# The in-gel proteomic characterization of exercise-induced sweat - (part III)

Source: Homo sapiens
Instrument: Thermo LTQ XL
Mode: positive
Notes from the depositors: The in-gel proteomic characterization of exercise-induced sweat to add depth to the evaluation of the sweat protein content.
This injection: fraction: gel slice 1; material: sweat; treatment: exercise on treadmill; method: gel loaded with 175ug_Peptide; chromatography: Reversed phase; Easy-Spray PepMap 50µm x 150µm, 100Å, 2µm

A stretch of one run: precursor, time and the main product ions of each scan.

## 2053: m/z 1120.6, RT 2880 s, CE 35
mz	INTENSITY
551.4	114
779.4	126
860.3	126
878.4	201
973.5	166
989.4	220
991.6	262
1006.8	183
1007.6	630
1074.7	117
1075.5	175
1084.8	105
1085.7	167
1091.4	109
1092.6	486
1101.7	161
1102.6	1000
1103.5	841

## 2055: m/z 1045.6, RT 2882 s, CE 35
mz	INTENSITY
521.2	100
539.3	42
590.3	43
634.4	44
698.4	41
741.4	126
758.5	169
827.7	51
845.6	67
931.9	52
997.6	73
1001.7	278
1009.5	113
1010.5	86
1015.6	342
1026.9	120
1027.6	1000
1028.6	498

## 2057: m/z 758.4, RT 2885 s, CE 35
mz	INTENSITY
270.1	67
359.3	72
383.1	72
480.4	89
489.3	74
497.3	80
566.2	127
584.4	100
698.5	179
710.3	82
711.9	74
714.0	83
714.6	261
722.3	137
723.3	119
739.7	369
740.5	1000
741.5	763

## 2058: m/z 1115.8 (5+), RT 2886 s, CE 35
mz	INTENSITY
932.7	242
943.0	172
951.4	206
1045.6	197
1056.0	177
1099.5	434
1103.4	1000
1171.1	171
1184.2	193
1200.1	203
1201.2	201
1201.9	173
1212.9	249
1224.7	281
1225.5	193
1229.0	277
1257.1	264
1343.8	208

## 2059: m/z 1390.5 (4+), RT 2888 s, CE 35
mz	INTENSITY
836.8	438
932.6	350
951.4	375
1201.7	1000
1343.6	747
1372.5	363
1373.6	368
1437.3	383
1438.0	848
1480.5	829
1481.3	394
1506.1	529
1523.8	505
1561.2	428
1561.9	501
1594.5	802
1595.3	550
1632.9	959

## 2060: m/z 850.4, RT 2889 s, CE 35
mz	INTENSITY
551.3	154
605.5	160
639.4	174
647.4	88
664.4	434
718.4	504
722.5	163
740.5	107
762.4	88
779.4	1000
813.6	86
814.5	105
815.4	96
818.5	175
831.0	157
831.9	302
832.5	257
833.4	812

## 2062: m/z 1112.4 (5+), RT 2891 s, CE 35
mz	INTENSITY
932.5	302
951.4	296
958.8	489
1045.7	287
1053.2	587
1171.5	643
1196.1	380
1196.9	333
1201.8	502
1220.9	329
1224.5	257
1225.2	1000
1253.0	304
1282.0	541
1335.0	262
1343.7	444
1437.4	258
1438.1	402

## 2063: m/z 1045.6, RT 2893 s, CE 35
mz	INTENSITY
503.2	49
521.2	87
741.4	69
758.4	153
845.6	63
931.7	67
983.7	63
992.6	58
997.5	84
998.7	49
1001.5	320
1009.7	121
1010.6	87
1015.2	60
1015.8	263
1026.8	194
1027.6	1000
1028.6	397

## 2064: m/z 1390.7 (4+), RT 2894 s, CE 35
mz	INTENSITY
1201.5	562
1202.2	437
1316.1	635
1343.6	561
1373.1	439
1437.3	477
1438.0	715
1474.8	509
1480.6	687
1481.3	543
1505.7	590
1543.3	459
1556.9	437
1560.7	411
1561.6	1000
1594.3	823
1633.0	737
1670.5	424

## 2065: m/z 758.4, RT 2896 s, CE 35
mz	INTENSITY
480.3	104
489.3	106
497.4	78
567.3	90
644.0	89
673.3	84
680.4	75
696.5	96
698.4	178
713.7	92
714.4	302
721.9	108
722.8	97
723.6	91
724.4	95
739.7	229
740.5	1000
741.4	763

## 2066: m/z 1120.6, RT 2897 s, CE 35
mz	INTENSITY
860.5	125
878.5	194
973.5	138
989.5	159
990.4	91
991.6	197
1006.5	129
1007.6	671
1021.6	137
1074.2	109
1075.6	219
1085.0	167
1085.7	126
1092.6	445
1096.9	119
1101.6	222
1102.6	1000
1103.6	881

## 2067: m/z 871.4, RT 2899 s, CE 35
mz	INTENSITY
383.2	44
498.4	45
598.1	53
608.4	46
626.2	344
627.3	42
697.3	182
707.4	104
725.3	1000
742.9	47
743.5	81
756.9	71
824.7	44
835.2	106
851.1	45
852.3	90
853.3	825
854.8	46

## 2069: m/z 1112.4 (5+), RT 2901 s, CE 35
mz	INTENSITY
836.9	296
932.5	291
959.3	640
1045.7	334
1053.0	503
1171.6	763
1196.4	768
1201.8	522
1220.5	311
1224.8	1000
1225.5	415
1253.6	418
1258.5	316
1281.9	663
1334.6	324
1344.0	310
1437.6	517
1438.6	394

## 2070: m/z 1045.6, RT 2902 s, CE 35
mz	INTENSITY
521.3	73
590.3	51
634.4	61
698.3	51
741.5	95
758.6	180
845.6	80
931.8	66
983.4	86
997.7	88
998.9	72
1001.6	357
1009.5	190
1010.5	70
1015.7	400
1027.0	373
1027.7	1000
1028.6	482

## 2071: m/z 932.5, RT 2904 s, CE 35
mz	INTENSITY
698.5	57
741.4	177
758.5	156
818.1	74
870.4	60
884.5	136
885.6	66
886.3	59
888.6	233
896.0	82
896.6	108
897.6	134
898.6	57
902.4	479
913.1	60
913.8	205
914.6	1000
915.6	326

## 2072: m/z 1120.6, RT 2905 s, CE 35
mz	INTENSITY
765.5	92
779.4	104
860.5	97
878.4	263
973.5	90
989.6	101
991.5	144
1006.9	260
1007.5	456
1021.5	228
1075.6	224
1084.6	98
1085.6	111
1091.9	156
1092.6	449
1101.5	150
1102.6	1000
1103.6	730

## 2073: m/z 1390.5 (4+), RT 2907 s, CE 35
mz	INTENSITY
836.8	307
932.5	263
951.4	381
1045.5	345
1201.8	679
1202.8	290
1316.1	636
1344.1	344
1372.6	299
1437.1	287
1438.0	467
1481.0	826
1505.9	392
1523.9	365
1561.7	1000
1594.5	573
1626.9	272
1633.0	750

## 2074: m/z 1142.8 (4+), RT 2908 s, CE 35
mz	INTENSITY
836.6	256
845.6	259
932.5	509
951.3	262
959.3	509
996.4	362
1045.6	411
1124.6	562
1125.6	732
1126.7	474
1201.5	613
1202.5	388
1213.0	288
1251.6	273
1259.6	289
1437.1	382
1437.8	491
1438.5	1000

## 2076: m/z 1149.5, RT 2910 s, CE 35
mz	INTENSITY
392.3	67
409.2	286
567.4	49
610.1	83
612.1	53
684.4	109
701.5	61
723.2	87
741.3	71
814.6	91
886.4	67
904.3	63
957.4	56
961.5	126
1107.6	47
1114.5	367
1131.5	418
1132.6	1000

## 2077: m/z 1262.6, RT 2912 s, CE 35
mz	INTENSITY
409.2	330
560.1	101
567.1	140
612.2	108
680.3	133
684.5	115
701.4	112
723.3	119
814.5	154
836.4	104
854.2	119
961.6	172
999.4	98
1092.6	236
1227.5	223
1244.1	259
1244.8	1000
1245.7	813

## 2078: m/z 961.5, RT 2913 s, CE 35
mz	INTENSITY
293.1	104
351.2	75
379.3	102
392.2	132
409.3	524
456.2	120
553.1	92
666.4	64
671.3	96
684.3	185
701.4	111
742.3	60
787.4	76
926.5	293
927.6	80
942.9	125
943.7	479
944.5	1000

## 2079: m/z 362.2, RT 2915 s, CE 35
mz	INTENSITY
120.1	109
187.1	111
215.0	370
317.0	1000
344.0	39

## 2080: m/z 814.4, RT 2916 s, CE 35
mz	INTENSITY
249.1	73
277.2	87
293.2	84
392.2	202
406.2	164
409.2	873
456.1	80
521.4	110
538.3	128
595.4	82
640.2	74
684.3	80
701.4	100
778.8	87
779.5	195
780.5	124
796.3	621
797.4	1000

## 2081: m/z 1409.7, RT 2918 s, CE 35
mz	INTENSITY
409.2	137
517.2	83
701.4	80
723.2	80
814.5	128
961.6	116
983.4	81
1132.4	84
1149.7	293
1164.5	85
1262.7	103
1365.7	117
1374.2	228
1374.8	596
1389.0	116
1390.5	144
1391.7	1000
1392.7	829

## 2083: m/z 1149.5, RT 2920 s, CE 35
mz	INTENSITY
392.2	80
409.2	311
567.1	74
665.2	69
684.4	119
701.4	72
723.2	100
741.2	82
814.4	111
886.3	82
904.3	73
961.6	151
1107.4	85
1114.0	75
1114.6	332
1131.0	142
1131.8	548
1132.6	1000

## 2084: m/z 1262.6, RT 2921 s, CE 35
mz	INTENSITY
409.2	281
567.3	131
680.3	108
684.3	121
723.3	124
814.5	150
836.4	117
944.5	98
961.5	132
1017.4	109
1070.5	104
1092.5	216
1202.6	96
1218.7	93
1227.7	125
1243.4	138
1244.6	1000
1245.6	870

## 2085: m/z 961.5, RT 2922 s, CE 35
mz	INTENSITY
293.1	70
379.1	115
392.3	105
409.2	430
456.2	103
553.2	66
666.5	59
671.4	101
684.4	139
701.4	72
742.4	61
787.4	64
814.5	50
926.6	225
927.5	56
928.6	73
943.4	440
944.5	1000

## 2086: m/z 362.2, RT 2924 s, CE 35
mz	INTENSITY
120.0	120
187.1	114
215.0	381
317.0	1000
343.3	24
344.1	80

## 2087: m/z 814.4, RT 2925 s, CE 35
mz	INTENSITY
277.1	100
293.1	117
392.2	238
406.2	195
409.3	820
456.1	118
521.3	109
538.4	101
640.2	122
701.4	117
754.5	106
778.1	167
779.4	321
780.3	132
795.8	585
796.7	874
797.5	1000
804.6	111

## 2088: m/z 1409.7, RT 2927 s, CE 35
mz	INTENSITY
409.3	166
701.5	125
741.3	111
854.4	115
961.4	96
1149.7	210
1262.7	93
1347.0	110
1365.5	110
1367.8	126
1374.2	237
1374.9	563
1384.4	155
1388.6	127
1389.5	123
1390.6	351
1391.6	1000
1392.8	923

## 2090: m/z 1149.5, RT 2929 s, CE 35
mz	INTENSITY
409.2	296
567.2	58
610.1	89
684.4	96
701.4	71
723.2	70
741.3	69
814.5	101
886.2	94
904.3	49
957.5	55
961.6	142
975.5	52
1107.5	60
1114.5	359
1130.5	73
1131.5	403
1132.5	1000

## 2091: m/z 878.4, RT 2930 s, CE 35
mz	INTENSITY
551.3	91
650.4	60
664.4	94
666.2	68
761.4	135
762.5	60
763.5	96
764.6	87
765.4	439
779.4	107
813.3	66
832.3	70
833.4	159
842.7	83
843.5	122
850.3	572
860.3	1000
861.4	826

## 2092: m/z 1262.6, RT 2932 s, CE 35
mz	INTENSITY
409.3	261
567.3	104
680.3	100
684.2	193
723.2	108
725.2	113
741.3	140
836.4	132
886.4	101
957.4	105
961.5	138
1088.5	117
1092.6	177
1220.6	111
1227.7	155
1244.0	404
1244.7	1000
1245.6	988

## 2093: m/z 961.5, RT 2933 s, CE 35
mz	INTENSITY
293.0	72
379.2	94
392.1	127
409.3	445
456.2	86
553.2	90
671.3	96
684.5	140
688.3	79
701.4	142
914.5	71
915.3	86
926.4	254
927.5	70
928.6	87
942.8	201
943.5	504
944.5	1000

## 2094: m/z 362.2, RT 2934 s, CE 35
mz	INTENSITY
120.0	122
187.0	101
214.4	35
215.0	343
317.0	1000
334.2	22
343.3	35
344.1	129
345.0	36

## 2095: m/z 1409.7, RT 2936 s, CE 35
mz	INTENSITY
701.4	144
961.5	125
1001.3	147
1149.7	258
1348.9	180
1365.9	119
1367.9	134
1373.6	183
1374.8	622
1385.5	171
1387.1	152
1388.7	188
1389.5	241
1390.7	207
1391.7	1000
1392.7	821
1394.0	145
1395.6	117

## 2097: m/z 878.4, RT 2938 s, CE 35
mz	INTENSITY
551.3	134
664.3	109
666.3	68
692.5	90
747.4	82
761.4	152
763.5	114
764.7	128
765.5	469
779.3	123
832.6	78
833.5	157
843.4	141
850.0	178
850.6	512
859.6	327
860.5	834
861.4	1000

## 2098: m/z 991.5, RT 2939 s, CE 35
mz	INTENSITY
551.1	116
664.3	134
764.4	114
777.5	110
805.7	120
860.5	186
861.5	107
876.6	120
877.8	212
878.6	829
892.4	229
946.5	230
956.5	177
962.7	129
963.5	616
972.6	338
973.5	977
974.6	1000

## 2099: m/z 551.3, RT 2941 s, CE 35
mz	INTENSITY
249.2	36
252.1	215
324.1	43
347.3	107
363.1	63
381.1	39
437.2	65
438.1	120
505.7	71
506.4	116
515.3	75
516.3	91
522.6	38
523.2	297
530.9	37
532.3	55
533.2	635
534.2	1000

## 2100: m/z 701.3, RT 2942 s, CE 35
mz	INTENSITY
293.0	159
321.2	63
391.7	63
392.3	223
409.3	1000
456.1	69
565.1	64
607.0	81
622.4	63
641.0	91
656.9	117
665.2	196
666.4	269
667.3	84
673.4	178
682.8	474
683.6	518
684.5	558

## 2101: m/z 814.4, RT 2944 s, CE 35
mz	INTENSITY
392.2	149
406.1	106
409.2	540
640.2	84
699.7	132
754.6	138
767.9	144
770.2	103
775.8	78
777.8	191
778.6	84
779.5	219
780.4	99
795.0	84
795.9	1000
796.7	391
797.5	659
805.1	84

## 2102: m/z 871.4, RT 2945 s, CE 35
mz	INTENSITY
382.6	62
383.4	59
498.5	66
626.3	439
627.3	72
679.5	76
697.4	163
707.4	119
725.3	1000
743.3	170
756.9	79
774.7	60
824.9	74
835.3	147
840.2	59
841.1	91
852.7	394
853.5	787

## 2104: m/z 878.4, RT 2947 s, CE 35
mz	INTENSITY
480.3	79
551.3	127
664.5	98
692.5	116
749.5	80
761.3	174
763.5	116
764.8	153
765.4	422
779.4	143
833.5	202
842.5	70
843.4	184
849.7	91
850.5	556
859.8	317
860.6	1000
861.5	919

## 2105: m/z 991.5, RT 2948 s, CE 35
mz	INTENSITY
551.4	84
664.4	83
692.5	73
777.5	90
805.5	80
854.5	75
859.6	78
860.6	125
876.5	120
877.6	126
878.5	708
892.6	115
946.5	143
956.5	136
963.4	568
972.4	257
973.6	1000
974.6	763

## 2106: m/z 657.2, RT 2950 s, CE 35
mz	INTENSITY
204.0	144
274.1	105
366.2	329
521.2	97
527.0	101
542.4	174
562.8	96
583.1	196
601.4	90
611.2	92
613.1	95
620.9	198
628.5	114
636.8	243
638.3	275
639.0	1000
640.2	254
648.6	101

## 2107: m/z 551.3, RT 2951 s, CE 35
mz	INTENSITY
249.1	52
252.0	223
347.3	118
363.1	65
409.4	47
437.2	96
438.1	115
466.1	63
505.3	52
506.3	155
507.1	50
515.2	102
516.2	145
522.7	56
523.4	245
532.5	123
533.2	570
534.2	1000

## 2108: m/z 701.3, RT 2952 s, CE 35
mz	INTENSITY
293.1	165
374.2	80
392.3	299
409.2	1000
456.3	76
587.0	166
606.9	73
655.0	131
663.1	74
664.7	99
665.5	107
666.4	244
667.5	105
673.3	208
680.9	140
682.2	166
683.1	792
684.3	691

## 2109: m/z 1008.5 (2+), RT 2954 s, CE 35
mz	INTENSITY
601.4	181
758.4	265
780.1	203
836.7	1000
845.7	194
932.5	612
933.6	174
951.0	645
951.7	400
971.5	479
989.5	311
990.3	379
991.5	468
1045.5	562
1084.6	285
1201.8	655
1202.8	185
1314.8	207

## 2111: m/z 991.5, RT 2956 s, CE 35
mz	INTENSITY
551.4	123
664.5	107
761.3	102
805.5	130
860.5	244
861.4	110
876.6	132
877.8	251
878.6	664
892.6	211
945.7	155
946.6	226
956.5	128
962.9	255
963.6	565
972.8	441
973.6	981
974.5	1000

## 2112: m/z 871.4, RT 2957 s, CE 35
mz	INTENSITY
383.2	92
489.2	51
598.2	60
608.2	74
626.3	405
697.3	237
707.2	91
724.7	68
725.4	1000
734.8	55
743.5	153
757.0	64
832.7	53
834.3	56
835.0	86
835.6	56
852.1	162
853.3	977

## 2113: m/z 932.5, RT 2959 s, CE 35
mz	INTENSITY
521.5	67
723.5	68
741.4	128
758.4	164
817.9	108
884.7	129
885.8	87
887.9	103
888.6	229
895.9	194
896.9	144
902.0	91
902.6	343
910.7	87
911.8	122
913.7	562
914.6	1000
915.5	447

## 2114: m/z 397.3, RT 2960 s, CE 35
mz	INTENSITY
239.0	59
266.2	118
284.0	1000
298.0	99
308.4	56
326.1	147
351.7	67
352.3	101
353.3	100
354.3	48
356.0	124
361.0	71
368.5	218
369.2	992
377.0	88
378.3	128
379.0	966
380.0	246

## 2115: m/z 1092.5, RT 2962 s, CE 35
mz	INTENSITY
392.2	220
409.4	458
553.2	163
666.2	139
684.2	185
814.3	134
962.3	163
977.8	143
979.0	153
991.6	391
1055.9	291
1057.1	156
1059.7	146
1063.4	268
1073.8	820
1074.6	740
1075.5	1000
1077.1	179

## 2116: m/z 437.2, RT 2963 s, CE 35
mz	INTENSITY
221.2	80
249.1	448
251.3	56
267.1	339
324.2	151
352.2	85
375.2	47
391.3	78
393.2	133
395.9	47
401.0	92
409.2	642
416.9	94
418.4	182
419.1	1000
420.2	129
427.6	66
436.9	82

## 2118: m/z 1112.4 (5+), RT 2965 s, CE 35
mz	INTENSITY
959.1	923
1045.7	492
1049.6	345
1053.2	820
1094.8	337
1171.6	694
1195.8	356
1196.6	418
1201.5	771
1224.6	1000
1225.3	684
1253.5	707
1281.8	800
1332.0	357
1334.6	422
1344.0	423
1437.6	483
1438.4	378

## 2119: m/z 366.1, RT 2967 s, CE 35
mz	INTENSITY
126.1	90
138.0	695
144.2	48
167.9	440
186.0	269
204.0	1000
237.1	52
295.1	50
307.1	50
320.2	48
321.9	55
325.0	107
330.2	49
337.1	50
338.2	111
347.2	566
348.0	778
349.0	167

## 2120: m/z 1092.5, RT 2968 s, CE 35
mz	INTENSITY
392.1	260
409.4	476
666.0	163
684.2	177
701.4	198
814.5	176
847.0	167
900.5	172
961.5	163
962.5	179
978.6	186
991.4	436
1045.7	204
1056.7	243
1071.9	164
1073.7	564
1074.5	926
1075.5	1000

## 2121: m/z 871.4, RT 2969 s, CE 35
mz	INTENSITY
352.3	61
383.3	118
489.3	73
598.4	58
626.2	424
697.5	167
707.4	92
725.3	1000
743.4	108
756.8	74
809.2	74
824.8	64
825.9	59
834.7	97
835.4	109
850.9	100
852.4	132
853.3	941

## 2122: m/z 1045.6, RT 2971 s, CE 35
mz	INTENSITY
520.9	65
741.6	78
758.4	117
845.7	55
930.8	56
985.4	64
997.4	83
998.8	61
1001.5	268
1009.0	91
1009.8	169
1010.7	64
1015.6	228
1024.0	56
1025.2	92
1026.8	283
1027.6	1000
1028.6	412

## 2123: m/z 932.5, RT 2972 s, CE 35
mz	INTENSITY
472.4	59
705.5	54
741.5	126
758.6	104
868.1	101
872.6	83
884.4	82
885.7	156
888.5	312
895.9	132
896.7	106
897.8	86
902.5	435
911.5	86
912.3	74
913.7	559
914.6	1000
915.5	221

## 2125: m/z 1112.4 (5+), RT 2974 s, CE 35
mz	INTENSITY
932.5	401
951.1	348
959.0	724
1045.7	361
1052.9	453
1053.5	594
1094.6	434
1171.5	828
1196.4	577
1201.7	800
1220.5	357
1224.6	642
1225.3	1000
1253.0	382
1253.6	483
1258.9	397
1281.7	528
1344.0	430

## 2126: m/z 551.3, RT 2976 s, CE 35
mz	INTENSITY
252.2	155
347.2	99
363.2	61
381.2	61
437.1	141
438.2	119
457.1	66
505.2	66
506.3	109
507.2	74
515.0	159
516.3	135
522.6	63
523.3	249
530.9	110
532.3	153
533.1	869
534.3	1000

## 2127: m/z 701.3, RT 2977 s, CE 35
mz	INTENSITY
293.0	164
374.4	101
392.2	233
409.2	1000
586.9	132
639.1	86
641.0	136
654.8	238
657.0	107
663.0	107
665.0	338
666.4	157
672.9	117
673.6	146
681.0	133
682.8	846
683.6	664
684.5	491

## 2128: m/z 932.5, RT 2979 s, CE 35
mz	INTENSITY
741.4	127
758.6	122
818.0	195
827.6	93
872.7	130
884.7	166
885.8	164
888.0	194
888.7	261
896.2	169
897.0	102
898.3	174
902.6	301
911.2	96
912.1	100
913.7	911
914.6	1000
915.5	511

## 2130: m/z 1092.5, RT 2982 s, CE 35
mz	INTENSITY
392.3	191
409.1	226
624.1	129
977.9	172
978.7	161
991.7	321
1045.9	128
1046.8	245
1055.8	243
1056.7	137
1057.6	196
1058.6	139
1065.4	128
1070.5	156
1073.7	797
1074.6	1000
1075.6	929
1077.7	162

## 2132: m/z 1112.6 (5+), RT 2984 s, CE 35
mz	INTENSITY
953.3	337
958.9	531
1045.6	464
1053.5	386
1094.6	406
1167.4	303
1171.4	691
1172.2	326
1196.2	628
1197.3	314
1202.0	603
1224.6	475
1225.3	1000
1253.6	493
1282.1	329
1344.0	403
1437.9	307
1438.5	386

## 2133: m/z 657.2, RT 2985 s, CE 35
mz	INTENSITY
204.1	174
273.9	110
292.1	132
366.1	524
521.0	69
543.1	75
544.3	72
562.8	114
611.0	68
612.0	63
613.2	162
621.0	184
629.1	69
636.9	123
638.2	175
639.1	1000
640.0	95
656.9	85

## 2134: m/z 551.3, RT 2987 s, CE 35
mz	INTENSITY
252.1	203
347.3	77
363.2	60
381.2	46
419.2	50
437.2	106
438.2	124
457.1	86
505.0	112
506.3	144
507.1	73
515.2	158
516.2	149
523.2	271
531.0	93
532.8	774
533.5	344
534.3	1000

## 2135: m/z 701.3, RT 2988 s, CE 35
mz	INTENSITY
392.3	173
409.2	889
456.1	147
587.0	193
607.0	183
641.8	152
654.8	140
656.7	116
657.5	141
665.2	326
666.4	317
667.4	134
673.4	323
681.1	211
682.2	204
682.9	1000
683.6	730
684.5	663

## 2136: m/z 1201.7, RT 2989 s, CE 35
mz	INTENSITY
758.4	195
836.6	227
932.6	191
940.6	251
951.3	257
1027.8	141
1045.7	252
1124.5	135
1141.6	582
1157.7	198
1158.4	162
1165.6	152
1166.7	328
1171.4	435
1181.1	163
1183.2	394
1183.9	1000
1184.8	440

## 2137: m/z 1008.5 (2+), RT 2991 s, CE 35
mz	INTENSITY
758.4	305
836.6	1000
845.4	354
893.9	260
932.6	578
933.7	239
951.0	973
951.6	665
971.4	582
972.6	473
987.9	270
989.4	456
990.3	717
991.3	380
1045.6	585
1084.6	259
1201.8	765
1202.9	246

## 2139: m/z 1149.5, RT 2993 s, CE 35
mz	INTENSITY
409.3	286
419.8	79
567.2	92
591.3	111
610.2	104
723.3	124
773.3	76
814.3	123
904.3	98
961.5	112
1092.6	69
1102.8	71
1105.6	67
1107.5	93
1114.5	418
1130.9	218
1131.8	700
1132.7	1000

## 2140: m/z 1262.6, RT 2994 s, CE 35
mz	INTENSITY
409.4	156
566.7	168
591.0	125
680.4	158
684.2	120
809.5	107
814.5	211
859.1	124
961.6	155
1017.3	120
1196.6	141
1219.9	131
1220.7	183
1225.8	108
1228.6	151
1243.9	820
1244.7	700
1245.6	1000

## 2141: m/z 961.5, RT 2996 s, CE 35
mz	INTENSITY
379.0	138
392.2	231
409.3	452
684.2	221
688.4	147
701.3	170
846.8	236
866.6	173
914.8	203
916.7	178
925.0	398
926.4	403
927.3	137
928.5	197
942.3	226
943.0	993
943.9	565
944.6	1000
